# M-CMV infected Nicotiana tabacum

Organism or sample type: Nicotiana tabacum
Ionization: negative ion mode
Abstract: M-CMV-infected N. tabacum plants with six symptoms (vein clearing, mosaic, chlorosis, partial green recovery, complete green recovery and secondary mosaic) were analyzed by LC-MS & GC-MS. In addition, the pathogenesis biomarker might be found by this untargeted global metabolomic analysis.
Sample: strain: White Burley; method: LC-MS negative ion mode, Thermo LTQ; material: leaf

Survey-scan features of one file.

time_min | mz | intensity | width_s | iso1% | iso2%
3.72 | 509.4 | 2.1e3 | 2 | 32 | -
3.72 | 425.3 | 8.5e2 | 4 | - | -
3.72 | 296.3 | 6.8e2 | 5 | - | -
3.72 | 419.2 | 6.0e2 | 5 | - | -
3.72 | 749.7 | 5.7e2 | 5 | - | -
3.73 | 341.2 | 1.3e3 | 10 | - | -
3.73 | 271.2 | 1.2e3 | 2 | - | -
3.73 | 317.0 | 1.0e3 | 5 | - | -
3.73 | 400.4 | 7.5e2 | 8 | - | -
3.73 | 748.6 | 7.1e2 | 8 | - | -
3.73 | 380.3 | 5.3e2 | 4 | - | -
3.74 | 254.5 | 1.9e3 | 47 | - | -
3.74 | 405.2 | 9.7e2 | 5 | - | -
3.74 | 364.4 | 9.5e2 | 4 | - | -
3.74 | 275.0 | 6.9e2 | 6 | - | -
3.74 | 596.3 | 5.6e2 | 5 | - | -
3.75 | 321.2 | 2.7e3 | 2 | 25 | -
3.75 | 803.4 | 1.7e3 | 3 | 54 | -
3.75 | 267.1 | 1.0e3 | 6 | - | -
3.75 | 647.1 | 9.0e2 | 4 | - | -
3.75 | 417.3 | 8.8e2 | 12 | - | -
3.76 | 224.1 | 7.3e2 | 8 | - | -
3.76 | 176.2 | 7.2e2 | 23 | - | -
3.76 | 140.1 | 6.9e2 | 59 | - | -
3.76 | 338.5 | 6.5e2 | 3 | - | -
3.76 | 618.4 | 6.4e2 | 5 | - | -
3.76 | 309.2 | 6.1e2 | 30 | - | -
3.76 | 627.4 | 6.0e2 | 4 | - | -
3.76 | 312.3 | 5.8e2 | 15 | - | -
3.76 | 336.4 | 5.2e2 | 3 | - | -
3.77 | 111.3 | 5.2e3 | 5 | - | -
3.77 | 291.2 | 5.1e3 | 2 | 19 | -
3.77 | 195.2 | 4.1e3 | 2 | - | -
3.77 | 617.4 | 2.3e3 | 2 | 45 | -
3.77 | 609.3 | 2.0e3 | 1 | 40 | 19
3.77 | 308.2 | 1.1e3 | 2 | - | -
3.77 | 631.5 | 7.6e2 | 4 | 65 | -
3.77 | 671.2 | 6.4e2 | 3 | - | -
3.77 | 629.5 | 5.7e2 | 9 | - | -
3.77 | 385.1 | 5.4e2 | 8 | - | -
3.77 | 649.2 | 5.4e2 | 4 | - | -
3.77 | 516.7 | 4.2e3 | 2 | - | -
3.77 | 337.2 | 1.4e3 | 3 | - | -
3.77 | 383.3 | 1.1e3 | 3 | - | -
3.77 | 351.3 | 9.4e2 | 7 | - | -
3.77 | 625.7 | 9.3e2 | 2 | - | -
3.77 | 515.4 | 8.2e2 | 4 | - | -
3.77 | 638.6 | 7.3e2 | 11 | 56 | -
3.77 | 409.3 | 6.4e2 | 8 | - | -
3.77 | 384.3 | 6.2e2 | 12 | - | -
3.77 | 459.0 | 6.2e2 | 3 | - | -
3.77 | 564.2 | 6.1e2 | 5 | - | -
3.78 | 289.2 | 3.2e3 | 2 | - | -
3.78 | 349.3 | 2.5e3 | 3 | 35 | -
3.78 | 416.3 | 1.1e3 | 3 | - | -
3.78 | 539.1 | 7.2e2 | 5 | - | -
3.78 | 576.4 | 6.2e2 | 2 | - | -
3.79 | 443.3 | 4.1e3 | 3 | 32 | -
3.79 | 387.3 | 1.2e3 | 3 | - | -
3.79 | 461.3 | 8.4e2 | 6 | - | -
3.80 | 759.5 | 3.2e3 | 4 | - | -
3.80 | 475.3 | 2.9e3 | 2 | 36 | -
3.80 | 313.2 | 2.8e3 | 3 | - | -
3.80 | 487.4 | 1.4e3 | 3 | - | -
3.80 | 280.5 | 1.2e3 | 4 | - | -
3.80 | 314.4 | 1.1e3 | 3 | - | -
3.80 | 497.3 | 8.7e2 | 3 | - | -
3.80 | 347.2 | 7.6e2 | 6 | - | -
3.80 | 411.1 | 5.4e2 | 9 | - | -
3.81 | 329.2 | 4.9e3 | 2 | 24 | -
3.81 | 453.3 | 1.4e3 | 2 | - | -
3.81 | 439.2 | 9.5e2 | 2 | - | -
3.81 | 282.3 | 7.4e2 | 11 | - | -
3.81 | 456.4 | 6.3e2 | 4 | - | -
3.81 | 833.5 | 5.9e2 | 3 | - | -
3.81 | 558.3 | 5.7e2 | 8 | - | -
3.82 | 401.3 | 3.3e3 | 3 | - | -
3.82 | 90.2 | 2.2e3 | 40 | - | -
3.82 | 402.0 | 2.1e3 | 5 | - | -
3.82 | 345.2 | 1.9e3 | 3 | 24 | -
3.82 | 857.3 | 1.6e3 | 2 | 71 | -
3.82 | 96.1 | 1.5e3 | 20 | - | -
3.82 | 435.2 | 9.3e2 | 5 | - | -
3.82 | 500.5 | 6.7e2 | 3 | - | -
3.82 | 436.4 | 6.7e2 | 4 | - | -
3.82 | 713.1 | 6.4e2 | 7 | - | -
3.82 | 873.2 | 5.9e2 | 3 | 54 | -
3.82 | 825.5 | 5.5e2 | 5 | - | -
3.82 | 847.4 | 5.5e2 | 7 | - | -
3.83 | 317.4 | 8.4e2 | 13 | - | -
3.83 | 286.7 | 6.4e2 | 7 | - | -
3.83 | 516.3 | 6.1e2 | 7 | - | -
3.83 | 397.1 | 6.0e2 | 20 | - | -
3.83 | 127.0 | 2.8e3 | 126 | - | -
3.83 | 236.9 | 1.3e3 | 14 | - | -
3.83 | 339.3 | 9.8e2 | 3 | - | -
3.84 | 357.2 | 4.5e3 | 3 | 25 | -
3.84 | 571.3 | 1.2e3 | 4 | - | -
3.84 | 257.2 | 8.4e2 | 8 | - | -
3.84 | 366.3 | 5.3e2 | 9 | - | -
3.85 | 356.5 | 8.7e2 | 4 | - | -
3.85 | 334.3 | 6.9e2 | 18 | - | -
3.85 | 636.5 | 6.8e2 | 2 | - | -
3.85 | 321.1 | 5.8e2 | 7 | - | -
3.86 | 369.1 | 3.7e3 | 2 | 34 | -
3.86 | 487.4 | 2.5e3 | 3 | 43 | -
3.86 | 301.2 | 1.3e3 | 4 | - | -
3.86 | 391.2 | 1.0e3 | 3 | 35 | -
3.86 | 581.5 | 9.6e2 | 3 | 50 | -
3.86 | 527.4 | 8.4e2 | 4 | 55 | -
3.86 | 509.5 | 7.7e2 | 2 | - | -
3.86 | 372.2 | 7.7e2 | 6 | - | -
3.86 | 501.1 | 6.0e2 | 2 | - | -
3.87 | 288.2 | 1.8e3 | 2 | - | -
3.87 | 643.3 | 5.3e2 | 4 | - | -
3.88 | 453.4 | 1.5e3 | 3 | 38 | -
3.88 | 599.5 | 1.1e3 | 5 | - | -
3.88 | 564.8 | 9.2e2 | 7 | 57 | -
3.88 | 459.3 | 8.0e2 | 10 | - | -
3.88 | 631.2 | 7.3e2 | 4 | - | -
3.88 | 650.1 | 6.6e2 | 5 | - | -
3.88 | 485.3 | 5.1e3 | 3 | 33 | -
3.88 | 228.9 | 2.8e3 | 9 | - | -
3.88 | 449.3 | 2.6e3 | 4 | - | -
3.88 | 482.2 | 2.5e3 | 8 | - | -
3.88 | 827.4 | 1.1e3 | 4 | 44 | -
3.88 | 542.5 | 1.1e3 | 4 | - | -
3.88 | 400.2 | 7.3e2 | 4 | - | -
3.88 | 412.3 | 5.9e2 | 6 | - | -
3.88 | 440.3 | 5.8e2 | 6 | - | -
3.88 | 350.7 | 5.6e2 | 3 | - | -
3.88 | 304.6 | 5.4e2 | 5 | - | -
3.89 | 291.3 | 1.7e3 | 3 | - | -
3.89 | 312.3 | 9.7e2 | 6 | - | -
3.89 | 543.5 | 6.7e2 | 4 | - | -
3.89 | 502.5 | 5.9e2 | 3 | - | -
3.89 | 484.3 | 5.7e2 | 4 | - | -
3.89 | 420.4 | 5.5e2 | 9 | - | -
3.89 | 627.7 | 5.4e2 | 6 | - | -
3.89 | 378.2 | 5.4e2 | 20 | - | -
3.89 | 675.4 | 5.3e2 | 3 | - | -
3.89 | 252.2 | 5.3e2 | 8 | - | -
3.89 | 849.5 | 5.3e2 | 6 | - | -
3.90 | 272.5 | 1.2e3 | 6 | - | -
3.90 | 659.3 | 5.9e2 | 6 | - | -
3.90 | 660.0 | 5.3e2 | 4 | - | -
3.91 | 222.2 | 2.1e3 | 2 | - | -
3.91 | 733.2 | 1.8e3 | 2 | 35 | -
3.91 | 254.4 | 1.7e3 | 15 | - | -
3.91 | 272.9 | 1.5e3 | 17 | - | -
3.92 | 732.6 | 7.6e2 | 4 | - | -
3.92 | 611.4 | 5.4e2 | 3 | - | -
3.93 | 340.3 | 2.3e3 | 2 | - | -
3.93 | 531.4 | 1.1e3 | 4 | - | -
3.93 | 370.8 | 9.3e2 | 3 | - | -
3.93 | 643.6 | 7.2e2 | 5 | - | -
3.93 | 468.4 | 1.1e3 | 5 | - | -
3.93 | 641.5 | 8.3e2 | 5 | - | -
3.93 | 314.3 | 7.8e2 | 4 | - | -
3.93 | 320.5 | 7.2e2 | 4 | - | -
3.93 | 661.2 | 6.9e2 | 8 | - | -
3.93 | 575.4 | 5.8e2 | 26 | - | -
3.93 | 451.2 | 5.7e2 | 10 | - | -
3.93 | 350.5 | 5.4e2 | 6 | - | -
3.94 | 424.9 | 3.4e3 | 2 | 28 | 16
3.94 | 631.5 | 1.8e3 | 2 | - | -
3.94 | 424.3 | 1.0e3 | 4 | - | -
3.94 | 722.8 | 8.0e2 | 2 | - | -
3.94 | 342.4 | 7.8e2 | 2 | - | -
3.94 | 483.3 | 7.4e2 | 13 | - | -
3.94 | 330.1 | 6.8e2 | 5 | - | -
3.94 | 617.3 | 6.7e2 | 5 | - | -
3.94 | 663.7 | 5.2e2 | 2 | - | -
3.95 | 200.0 | 3.6e3 | 3 | - | -
3.95 | 215.1 | 1.7e3 | 3 | 21 | -
3.95 | 623.4 | 1.4e3 | 2 | 41 | -
3.95 | 598.6 | 7.6e2 | 6 | - | -
3.95 | 513.1 | 6.9e2 | 4 | - | -
3.95 | 294.2 | 6.7e2 | 2 | - | -
3.95 | 369.4 | 6.3e2 | 5 | - | -
3.95 | 429.0 | 6.2e2 | 3 | - | -
3.96 | 445.3 | 4.7e3 | 2 | - | -
3.96 | 327.3 | 2.8e3 | 4 | - | -
3.96 | 332.4 | 6.5e2 | 4 | - | -
3.96 | 303.2 | 5.4e2 | 12 | - | -
3.97 | 206.3 | 1.0e3 | 6 | - | -
3.97 | 503.4 | 6.5e2 | 14 | - | -
3.97 | 578.4 | 5.7e2 | 12 | - | -
3.98 | 389.3 | 5.1e3 | 4 | 23 | -
3.98 | 517.3 | 2.0e3 | 5 | 40 | -
3.98 | 469.4 | 1.1e3 | 5 | - | -
3.98 | 543.5 | 7.5e2 | 4 | - | -
3.98 | 374.2 | 6.4e2 | 9 | - | -
3.98 | 536.3 | 6.1e2 | 3 | - | -
3.98 | 346.3 | 5.7e2 | 9 | - | -
3.98 | 819.3 | 2.7e3 | 2 | 45 | 25
3.98 | 469.2 | 1.6e3 | 4 | - | -
3.98 | 82.2 | 7.4e2 | 8 | - | -
3.98 | 364.3 | 7.2e2 | 7 | - | -
3.98 | 317.0 | 7.2e2 | 4 | - | -
